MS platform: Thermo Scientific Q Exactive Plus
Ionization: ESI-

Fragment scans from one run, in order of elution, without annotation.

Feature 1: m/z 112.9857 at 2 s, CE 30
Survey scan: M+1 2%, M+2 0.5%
-----
1. MZ 63.4604 I 100
2. MZ 65.7189 I 81
3. MZ 70.6192 I 78
4. MZ 70.6235 I 92
5. MZ 78.3800 I 79
6. MZ 82.5729 I 88
7. MZ 84.0578 I 80
8. MZ 84.8342 I 81
9. MZ 106.4184 I 86
-----

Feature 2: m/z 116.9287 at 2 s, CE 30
-----
1. MZ 57.6210 I 28
2. MZ 68.9504 I 100
3. MZ 81.4070 I 27
4. MZ 96.0172 I 29
5. MZ 97.4409 I 62
-----

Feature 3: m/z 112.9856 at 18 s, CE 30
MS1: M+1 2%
-----
1. MZ 54.9174 I 77
2. MZ 55.3967 I 98
3. MZ 65.6339 I 71
4. MZ 79.6219 I 85
5. MZ 87.0823 I 100
6. MZ 92.1523 I 98
-----

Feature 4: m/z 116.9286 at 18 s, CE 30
-----
1. MZ 59.0451 I 35
2. MZ 60.8479 I 27
3. MZ 68.9514 I 100
4. MZ 97.4391 I 37
-----

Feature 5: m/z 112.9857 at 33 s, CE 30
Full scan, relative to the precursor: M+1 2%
-----
1. MZ 55.2974 I 54
2. MZ 57.8772 I 45
3. MZ 69.5147 I 100
4. MZ 72.3223 I 51
5. MZ 97.4400 I 64
6. MZ 101.6174 I 47
-----

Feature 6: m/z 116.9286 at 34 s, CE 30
-----
1. MZ 59.5569 I 78
2. MZ 77.2614 I 88
3. MZ 90.7703 I 100
4. MZ 97.4969 I 90
-----

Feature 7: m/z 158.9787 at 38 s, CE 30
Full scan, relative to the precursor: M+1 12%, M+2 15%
-----
1. MZ 102.9887 I 45
2. MZ 130.9836 I 100
3. MZ 131.9845 I 7
4. MZ 158.9786 I 4
-----

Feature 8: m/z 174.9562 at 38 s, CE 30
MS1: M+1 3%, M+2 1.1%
-----
1. MZ 118.9662 I 21
2. MZ 146.9611 I 100
3. MZ 174.9560 I 10
-----

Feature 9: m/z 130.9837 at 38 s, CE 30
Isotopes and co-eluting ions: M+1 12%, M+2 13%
-----
1. MZ 68.5363 I 100
2. MZ 71.6675 I 30
3. MZ 97.4404 I 63
4. MZ 102.9886 I 65
-----

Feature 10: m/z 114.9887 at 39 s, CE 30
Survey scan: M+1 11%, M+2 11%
-----
1. MZ 51.0908 I 10
2. MZ 60.1112 I 10
3. MZ 61.2132 I 10
4. MZ 67.8680 I 100
5. MZ 80.8442 I 10
6. MZ 95.0136 I 11
7. MZ 97.4392 I 51
-----

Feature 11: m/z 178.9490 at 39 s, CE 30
-----
1. MZ 122.9592 I 21
2. MZ 134.9882 I 4
3. MZ 150.9539 I 100
4. MZ 178.9496 I 8
-----

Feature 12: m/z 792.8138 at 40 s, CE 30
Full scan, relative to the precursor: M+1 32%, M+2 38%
-----
1. MZ 130.9834 I 7
2. MZ 146.9611 I 15
3. MZ 158.9782 I 12
4. MZ 174.9560 I 100
5. MZ 288.9365 I 20
6. MZ 304.9141 I 66
7. MZ 418.8949 I 8
8. MZ 434.8719 I 14
9. MZ 548.8516 I 12
10. MZ 678.8105 I 15
-----

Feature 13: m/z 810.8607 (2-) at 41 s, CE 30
-----
1. MZ 130.9836 I 37
2. MZ 158.9784 I 100
3. MZ 174.9561 I 84
4. MZ 272.9589 I 83
5. MZ 273.9604 I 20
6. MZ 274.9568 I 16
7. MZ 288.9363 I 76
8. MZ 304.9140 I 52
9. MZ 402.9161 I 23
10. MZ 418.8939 I 18
-----

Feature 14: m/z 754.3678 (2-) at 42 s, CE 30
-----
1. MZ 130.9836 I 40
2. MZ 158.9786 I 100
3. MZ 159.9799 I 17
4. MZ 174.9561 I 87
5. MZ 272.9592 I 64
6. MZ 273.9599 I 24
7. MZ 274.9577 I 27
8. MZ 288.9366 I 72
9. MZ 304.9143 I 39
10. MZ 402.9179 I 18
-----

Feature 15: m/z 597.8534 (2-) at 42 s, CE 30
-----
1. MZ 91.0631 I 13
2. MZ 97.4390 I 82
3. MZ 130.9836 I 21
4. MZ 158.9787 I 54
5. MZ 174.9564 I 100
6. MZ 272.9595 I 24
7. MZ 288.9371 I 43
8. MZ 289.2556 I 13
9. MZ 304.9142 I 46
10. MZ 434.8708 I 13
-----

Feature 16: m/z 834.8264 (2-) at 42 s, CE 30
-----
1. MZ 130.9836 I 20
2. MZ 146.9613 I 20
3. MZ 158.9785 I 56
4. MZ 159.9796 I 13
5. MZ 174.9562 I 100
6. MZ 272.9594 I 25
7. MZ 274.9580 I 13
8. MZ 275.0554 I 18
9. MZ 288.9369 I 44
10. MZ 304.9138 I 44
-----

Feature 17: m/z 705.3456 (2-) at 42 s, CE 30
-----
1. MZ 130.9837 I 23
2. MZ 146.9614 I 20
3. MZ 158.9786 I 66
4. MZ 159.9799 I 19
5. MZ 160.9755 I 23
6. MZ 174.9561 I 100
7. MZ 274.9576 I 19
8. MZ 275.0560 I 49
9. MZ 288.9367 I 35
10. MZ 658.9778 I 23
-----

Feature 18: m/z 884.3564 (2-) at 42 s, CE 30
-----
1. MZ 158.9783 I 100
2. MZ 174.9556 I 61
3. MZ 183.2954 I 47
4. MZ 184.4920 I 50
5. MZ 223.0298 I 76
6. MZ 259.0780 I 80
7. MZ 478.6124 I 58
8. MZ 826.4047 I 66
9. MZ 934.7632 I 60
10. MZ 1140.4922 I 57
-----

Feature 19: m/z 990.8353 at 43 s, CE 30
-----
1. MZ 70.0286 I 83
2. MZ 70.0319 I 83
3. MZ 158.9784 I 72
4. MZ 174.9561 I 96
5. MZ 204.1359 I 75
6. MZ 251.7303 I 71
7. MZ 454.1524 I 75
8. MZ 664.7559 I 100
9. MZ 772.7334 I 89
-----

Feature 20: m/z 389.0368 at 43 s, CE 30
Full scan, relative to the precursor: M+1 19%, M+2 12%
-----
1. MZ 130.9836 I 27
2. MZ 145.0983 I 13
3. MZ 146.9612 I 38
4. MZ 157.9945 I 5
5. MZ 158.9786 I 38
6. MZ 174.9561 I 100
7. MZ 231.0838 I 14
8. MZ 259.0787 I 19
9. MZ 275.0564 I 40
10. MZ 389.0367 I 57
-----

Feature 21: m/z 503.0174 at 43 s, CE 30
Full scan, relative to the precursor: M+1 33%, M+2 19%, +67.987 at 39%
-----
1. MZ 130.9835 I 13
2. MZ 145.0981 I 20
3. MZ 146.9615 I 22
4. MZ 158.9781 I 25
5. MZ 174.9563 I 100
6. MZ 222.0372 I 43
7. MZ 288.9364 I 66
8. MZ 304.9142 I 17
9. MZ 336.0188 I 19
10. MZ 418.8953 I 13
-----

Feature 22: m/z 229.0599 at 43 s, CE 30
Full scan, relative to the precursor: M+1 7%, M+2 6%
-----
1. MZ 145.0981 I 100
-----

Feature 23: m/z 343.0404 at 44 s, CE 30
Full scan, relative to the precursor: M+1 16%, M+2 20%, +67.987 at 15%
-----
1. MZ 130.9835 I 7
2. MZ 145.0982 I 11
3. MZ 146.9611 I 27
4. MZ 157.9945 I 14
5. MZ 158.9785 I 7
6. MZ 174.9559 I 77
7. MZ 176.0440 I 7
8. MZ 231.0835 I 39
9. MZ 259.0784 I 100
10. MZ 275.0560 I 13
-----

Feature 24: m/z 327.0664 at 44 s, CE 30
-----
1. MZ 102.9887 I 4
2. MZ 130.9836 I 48
3. MZ 131.9845 I 4
4. MZ 146.9614 I 3
5. MZ 158.9786 I 100
6. MZ 159.9797 I 9
7. MZ 174.9560 I 9
8. MZ 242.9404 I 9
9. MZ 259.0785 I 3
-----

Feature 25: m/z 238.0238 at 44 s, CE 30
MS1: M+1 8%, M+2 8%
-----
1. MZ 93.0457 I 4
2. MZ 120.0124 I 4
3. MZ 137.0354 I 6
4. MZ 154.0622 I 100
-----

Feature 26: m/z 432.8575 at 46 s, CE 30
-----
1. MZ 96.9598 I 7
2. MZ 124.0074 I 100
3. MZ 132.0303 I 24
4. MZ 145.0621 I 9
5. MZ 146.0461 I 5
6. MZ 184.0025 I 9
7. MZ 257.9346 I 5
8. MZ 270.1576 I 6
9. MZ 271.0042 I 5
10. MZ 309.0182 I 5
-----

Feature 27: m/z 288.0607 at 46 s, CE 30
-----
1. MZ 79.9574 I 5
2. MZ 124.0073 I 100
3. MZ 124.9914 I 27
4. MZ 125.0104 I 20
5. MZ 126.0032 I 21
6. MZ 132.0302 I 9
7. MZ 146.0460 I 4
-----

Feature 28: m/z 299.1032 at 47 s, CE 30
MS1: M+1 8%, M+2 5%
-----
1. MZ 79.9572 I 4
2. MZ 118.0508 I 8
3. MZ 119.0543 I 5
4. MZ 124.0072 I 100
5. MZ 124.9914 I 6
6. MZ 132.0302 I 4
-----

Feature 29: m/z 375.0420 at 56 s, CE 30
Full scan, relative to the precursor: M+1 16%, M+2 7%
-----
1. MZ 117.0191 I 5
2. MZ 131.0198 I 10
3. MZ 156.9991 I 100
4. MZ 158.0007 I 6
5. MZ 257.0152 I 71
6. MZ 258.0174 I 5
-----

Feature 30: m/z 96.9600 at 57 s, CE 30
-----
1. MZ 78.9590 I 2
2. MZ 79.9573 I 4
3. MZ 96.9599 I 100
-----
